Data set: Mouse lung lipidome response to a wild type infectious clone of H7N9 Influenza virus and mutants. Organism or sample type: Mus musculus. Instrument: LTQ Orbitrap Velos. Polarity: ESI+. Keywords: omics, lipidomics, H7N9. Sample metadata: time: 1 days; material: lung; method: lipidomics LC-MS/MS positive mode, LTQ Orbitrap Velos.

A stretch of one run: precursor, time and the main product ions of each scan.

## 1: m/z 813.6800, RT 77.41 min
high (above 40% of base peak): 184.009 795.751 | mid (10-40%): 628.635 | low (below 10%): 753.610

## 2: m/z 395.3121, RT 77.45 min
high (above 40% of base peak): 377.263 | mid (10-40%): 359.405 335.228 378.230 151.021 | low (below 10%): 111.012 109.132 193.168 337.246 123.142 349.339 235.224 307.241 137.128 351.225 353.267 165.124 179.201 97.098

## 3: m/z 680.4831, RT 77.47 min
high (above 40% of base peak): 662.525 | mid (10-40%): 624.485 663.505 | low (below 10%): 617.617 620.212 645.452 622.474 606.461 627.398

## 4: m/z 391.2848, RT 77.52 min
high (above 40% of base peak): 149.000 279.167 | mid (10-40%): 113.099 261.008 166.982 373.260

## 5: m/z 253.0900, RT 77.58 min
high (above 40% of base peak): 168.984 108.927 | mid (10-40%): 211.031 132.963 126.937 | low (below 10%): 100.112 195.036 116.968 150.974

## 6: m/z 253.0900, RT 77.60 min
high (above 40% of base peak): 210.994 235.160 | mid (10-40%): 194.952 193.004 169.053 | low (below 10%): 217.175 207.076 225.188

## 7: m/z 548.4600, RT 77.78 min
high (above 40% of base peak): 530.504 531.511 | mid (10-40%): 449.411 448.478 305.216 488.487 475.528 306.077 490.353 418.265 | low (below 10%): 512.391 513.390 417.462 529.514 472.335 506.526 493.337 489.422 487.386 413.377 491.322

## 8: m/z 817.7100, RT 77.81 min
high (above 40% of base peak): 184.003 799.653 | mid (10-40%): 184.995 800.641 | low (below 10%): 757.737 186.098 758.747

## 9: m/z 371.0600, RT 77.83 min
high (above 40% of base peak): 259.077 328.964 353.191 354.949 | mid (10-40%): 241.070 128.953 146.987 194.965 311.070 294.932 | low (below 10%): 352.189 325.214 268.145 110.985 313.135 100.105 203.033 310.328 312.087

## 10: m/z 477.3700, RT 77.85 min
high (above 40% of base peak): 459.363 | mid (10-40%): 460.342 417.293 419.336 441.430 | low (below 10%): 431.382 421.200 365.259 403.272 255.176 401.280 435.377

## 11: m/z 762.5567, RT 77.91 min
high (above 40% of base peak): 100.112 184.073 | mid (10-40%): 551.328 607.391 | low (below 10%): 495.266

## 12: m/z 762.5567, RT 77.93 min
high (above 40% of base peak): 663.469 | mid (10-40%): 183.965 | low (below 10%): 744.590 607.416

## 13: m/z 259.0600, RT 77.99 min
high (above 40% of base peak): 241.119 242.072 199.245 | mid (10-40%): 217.159 215.172 156.956 231.190 201.166 227.162 117.124 185.086 | low (below 10%): 129.043 177.189 213.186 171.059 189.054 161.172 143.028 187.047 214.087 173.159 183.202 202.892 242.918 204.126 147.053 202.090 141.084 163.128

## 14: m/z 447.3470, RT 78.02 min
high (above 40% of base peak): 289.028 141.037 | mid (10-40%): 307.111 85.092 99.085 | low (below 10%): 148.950

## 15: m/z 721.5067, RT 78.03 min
high (above 40% of base peak): 184.073 | mid (10-40%): 100.112 185.078 | low (below 10%): 376.936 95.901 435.161 300.964 602.764 398.828 112.897 228.826 600.094 634.928 553.325 91.982 652.172

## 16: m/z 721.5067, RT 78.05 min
high (above 40% of base peak): 703.623 661.525 | mid (10-40%): 183.945 704.677 591.272 702.963 685.563 647.540 533.426 675.221 676.831 659.637 689.426 589.651 597.656 622.463 | low (below 10%): 575.352 609.675 633.331 664.605 663.647 551.570 580.485 185.051 489.161 627.458 283.126 465.447 391.340 405.119 523.711 559.357 403.468 531.390 477.379 608.981

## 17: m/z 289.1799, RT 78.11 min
high (above 40% of base peak): 271.199 229.010 106.072 | mid (10-40%): 107.129 231.130 228.222 272.240 229.985 261.213 247.170 165.130 | low (below 10%): 123.162 233.280 246.278 187.180 205.188 243.270 273.172 203.135 161.092 244.115 245.237 177.026 114.068 149.089

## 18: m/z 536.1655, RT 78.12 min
high (above 40% of base peak): 299.062 281.052 149.045 415.037 | mid (10-40%): 344.977 359.029 167.056 417.858 221.084 476.871 341.018 | low (below 10%): 223.064 100.112 239.095 326.966 225.043 320.920

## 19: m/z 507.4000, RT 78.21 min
high (above 40% of base peak): 462.359 489.330 | mid (10-40%): 447.246 471.415 461.334 490.378 449.255 | low (below 10%): 448.350 450.036 465.226 408.331

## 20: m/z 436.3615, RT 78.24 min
high (above 40% of base peak): 391.330 100.086 | mid (10-40%): 418.343 419.253 | low (below 10%): 324.953 401.294 322.873 380.220

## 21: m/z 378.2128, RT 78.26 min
high (above 40% of base peak): 360.268 361.223 | mid (10-40%): 318.120 97.050 100.072 123.041 359.363 315.268 111.041 99.050 343.130 342.208 336.259 320.215 248.114 | low (below 10%): 362.211 113.066 115.091 279.212 316.032 301.144 276.241 157.060 334.305 280.179 319.152 333.190 231.139 303.232 350.256 306.375 346.194 101.057 142.095 193.120 331.275

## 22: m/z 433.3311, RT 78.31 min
high (above 40% of base peak): 275.029 289.116 141.063 127.057 320.883 322.868 | mid (10-40%): 85.097 293.094 307.118 148.954 415.268 99.048 | low (below 10%): 288.271 318.882 416.334 208.907 210.966

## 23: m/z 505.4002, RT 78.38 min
high (above 40% of base peak): 487.382 505.401 | mid (10-40%): 488.312 447.201 445.439 320.924 470.380 417.045 282.045 | low (below 10%): 123.107 283.058 394.385 378.363 421.191 463.396 431.274 365.280 279.159 305.202 473.448 471.467 469.545 261.217 495.553 496.917 450.397 459.396 332.365 411.135 137.177 179.089 175.855 264.224 349.395 277.290 405.364

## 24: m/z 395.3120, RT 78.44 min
high (above 40% of base peak): 377.318 | mid (10-40%): 359.357 335.272 378.308 151.170 109.081 337.251 349.312 | low (below 10%): 137.102 123.087 179.156 165.147 95.129 193.183 293.176 235.240 207.206 191.245 350.305 177.109 333.340 307.348 317.324 223.099 336.383

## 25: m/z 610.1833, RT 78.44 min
high (above 40% of base peak): 285.010 355.070 221.084 299.062 149.045 | mid (10-40%): 281.052 239.095 400.985 283.263 344.977 266.999 418.996 167.055 100.112 | low (below 10%): 415.038 225.043 268.979 359.029

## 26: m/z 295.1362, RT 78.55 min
high (above 40% of base peak): 237.081 277.184 | mid (10-40%): 235.088 | low (below 10%): 253.234 149.150 123.076 259.166 207.077 278.241 249.190 267.244 137.142 221.183

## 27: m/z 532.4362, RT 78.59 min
high (above 40% of base peak): 515.357 514.394 532.443 433.279 | mid (10-40%): 472.488 | low (below 10%): 497.346 475.661 487.379 473.400 486.731 496.259 474.292 456.374 415.277 402.394 469.362

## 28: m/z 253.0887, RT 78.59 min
high (above 40% of base peak): 168.984 108.927 | mid (10-40%): 132.963 211.031 126.937 | low (below 10%): 116.968 195.036 100.112 150.974 149.133

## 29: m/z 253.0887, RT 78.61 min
high (above 40% of base peak): 211.030 235.175 | mid (10-40%): 195.053 193.111 | low (below 10%): 217.189 168.952 207.124 123.007 210.206

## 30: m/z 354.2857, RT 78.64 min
high (above 40% of base peak): 103.040 175.080 | mid (10-40%): 337.260

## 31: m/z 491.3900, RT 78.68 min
high (above 40% of base peak): 473.403 | mid (10-40%): 433.253 431.430 455.411 474.430 392.311 403.333 435.235 | low (below 10%): 482.863 450.097 445.486 446.427 379.348 416.881 333.275 419.377

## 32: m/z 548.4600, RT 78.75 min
high (above 40% of base peak): 100.112 | mid (10-40%): 101.116 | low (below 10%): 305.140

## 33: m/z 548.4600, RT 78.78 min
high (above 40% of base peak): 530.425 449.304 531.329 | mid (10-40%): 490.435 475.488 448.321 418.295 488.389 512.423 | low (below 10%): 306.200 123.068 513.329 503.524 529.456 305.131 487.720 431.338 506.341 345.169 270.330 486.578 307.089 380.157 167.075 460.320 539.994 474.255 419.290 502.729 195.040 330.175 471.256

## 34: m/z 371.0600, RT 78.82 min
high (above 40% of base peak): 328.979 259.116 353.178 | mid (10-40%): 355.082 241.100 129.045 146.992 195.044 352.203 295.125 311.112 354.390 | low (below 10%): 328.279 268.278 309.316 252.935 313.141

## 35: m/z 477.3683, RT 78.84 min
high (above 40% of base peak): 459.436 | mid (10-40%): 460.357 419.315 417.282 421.287 | low (below 10%): 441.419 403.283 431.503 151.190 255.269 435.523 123.124 401.339 285.250

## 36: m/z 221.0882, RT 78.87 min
high (above 40% of base peak): 221.088 118.984 161.031 | mid (10-40%): 179.041 104.968 | low (below 10%): 116.968 132.999 102.953

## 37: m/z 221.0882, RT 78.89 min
high (above 40% of base peak): 203.122 161.031 | mid (10-40%): 175.070 163.083 179.172 193.221 177.119 109.118 133.116 204.102 149.086 125.101 | low (below 10%): 139.100 123.113 134.870 161.912

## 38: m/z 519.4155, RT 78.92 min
high (above 40% of base peak): 501.569 | mid (10-40%): 502.358 461.233 500.916 459.273 420.385 445.396 281.053 | low (below 10%): 312.989 483.503 474.303 431.483 457.452 473.486 503.212 484.273 443.297 255.149 327.205 462.266 487.240 419.263 475.362 447.360 151.072 460.221 477.328 195.036 389.286 209.068 482.815 123.120 181.094 291.236 429.360

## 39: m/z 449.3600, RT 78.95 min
high (above 40% of base peak): 291.164 290.195 141.080 431.369 142.103 289.218 | mid (10-40%): 309.222 308.222 99.073 85.085 143.132 389.301 100.124 433.134 | low (below 10%): 86.071 391.350 432.341 387.316 150.013 148.980 151.118 413.430 407.363 403.375 361.354 375.360 319.227 430.415 349.194

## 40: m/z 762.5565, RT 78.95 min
high (above 40% of base peak): 100.112 184.073 | mid (10-40%): 551.329 607.391 | low (below 10%): 495.266
